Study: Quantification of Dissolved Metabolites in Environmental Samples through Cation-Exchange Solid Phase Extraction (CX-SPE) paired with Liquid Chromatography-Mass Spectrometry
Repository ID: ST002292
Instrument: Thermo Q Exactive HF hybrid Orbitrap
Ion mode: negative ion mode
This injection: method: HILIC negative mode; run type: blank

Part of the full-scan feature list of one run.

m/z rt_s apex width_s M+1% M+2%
128.046 1072 3.5e4 21 - -
125.899 1075 5.1e4 18 - -
61.005 1076 3.4e4 5 - -
61.017 1077 1.6e5 10 - -
187.073 1077 4.4e4 28 - -
139.975 1077 3.5e4 26 - -
113.035 1078 1.4e5 113 - -
61.017 1080 2.3e5 10 - -
212.019 1080 7.1e4 30 - -
211.912 1080 7.0e4 14 - -
212.235 1080 4.6e4 15 - -
136.941 1081 3.8e4 11 - -
164.057 1082 4.5e4 44 - -
174.041 1082 3.4e4 26 - -
141.000 1083 1.3e5 7 - -
114.935 1085 7.0e4 15 - -
93.028 1086 4.2e4 57 - -
146.965 1086 3.6e4 6 - -
134.054 1086 3.6e4 21 - -
61.004 1087 4.4e4 19 - -
230.068 1089 4.9e4 39 - -
160.070 1089 4.3e4 45 - -
109.003 1089 4.2e4 10 - -
187.081 1089 4.2e4 31 - -
215.068 1089 3.6e4 29 - -
128.046 1089 3.4e4 20 - -
61.027 1090 6.9e4 23 - -
113.035 1092 1.3e5 11 - -
227.033 1092 4.1e4 20 - -
66.017 1092 3.6e4 11 - -
61.116 1094 1.5e5 16 - -
79.029 1094 7.6e4 29 - -
96.044 1094 5.3e4 84 - -
151.070 1094 4.0e4 18 - -
137.035 1095 1.8e5 56 - -
269.116 1095 3.5e4 15 - -
61.027 1098 8.6e4 13 - -
227.031 1098 6.0e4 49 - -
298.914 1098 4.4e4 6 - -
157.086 1098 3.5e4 25 - -
114.935 1099 5.7e4 9 - -
125.899 1099 5.1e4 18 - -
186.067 1099 3.7e4 26 - -
61.116 1101 1.5e5 8 - -
212.132 1104 6.5e4 24 - -
94.040 1104 5.4e4 38 - -
61.005 1104 4.4e4 19 - -
227.105 1106 3.4e4 8 - -
114.935 1107 8.2e4 12 - -
339.905 1107 5.2e4 26 - -
192.089 1107 4.4e4 12 - -
253.084 1107 4.3e4 6 - -
414.845 1107 3.9e4 13 - -
223.073 1109 4.8e4 50 - -
214.080 1111 2.2e5 37 - -
96.056 1112 1.6e5 229 - -
116.024 1113 1.8e5 6 - -
128.046 1113 4.0e4 14 - -
257.116 1113 3.4e4 7 - -
100.039 1114 1.5e5 104 - -
117.020 1114 7.1e4 12 - -
211.911 1114 6.2e4 7 - -
96.019 1114 4.5e4 6 - -
212.236 1115 4.8e4 8 - -
269.116 1115 3.8e4 34 - -
61.998 1116 7.9e4 63 - -
141.000 1117 1.3e5 83 - -
206.163 1117 3.4e4 38 - -
61.116 1118 1.5e5 21 - -
212.016 1118 6.3e4 61 - -
134.864 1118 4.4e4 31 - -
370.864 1120 3.9e4 10 - -
182.047 1121 6.6e4 10 - -
251.105 1121 4.5e4 53 - -
188.082 1121 4.3e4 10 - -
92.013 1121 4.2e4 38 - -
258.100 1121 4.1e4 17 - -
267.100 1121 3.9e4 38 - -
231.088 1121 3.6e4 36 - -
101.060 1122 1.0e5 4 - -
257.116 1122 4.0e4 68 - -
310.878 1124 4.9e4 10 - -
187.098 1125 4.4e4 13 - -
189.041 1126 4.1e4 88 - -
125.899 1127 5.4e4 23 - -
61.027 1129 5.7e4 8 - -
339.201 1131 3.9e4 50 - -
136.014 1131 3.6e4 22 - -
152.046 1132 1.5e5 67 - -
61.017 1132 1.5e5 12 - -
157.011 1132 6.1e4 41 - -
258.922 1132 4.9e4 14 - -
214.081 1133 1.7e5 8 16 -
114.935 1133 7.7e4 10 - -
84.990 1135 4.0e4 150 - -
79.956 1135 3.9e4 39 - -
212.235 1136 4.3e4 5 - -
212.132 1137 6.8e4 50 - -
167.046 1137 3.5e4 10 - -
214.081 1138 2.2e5 38 - -
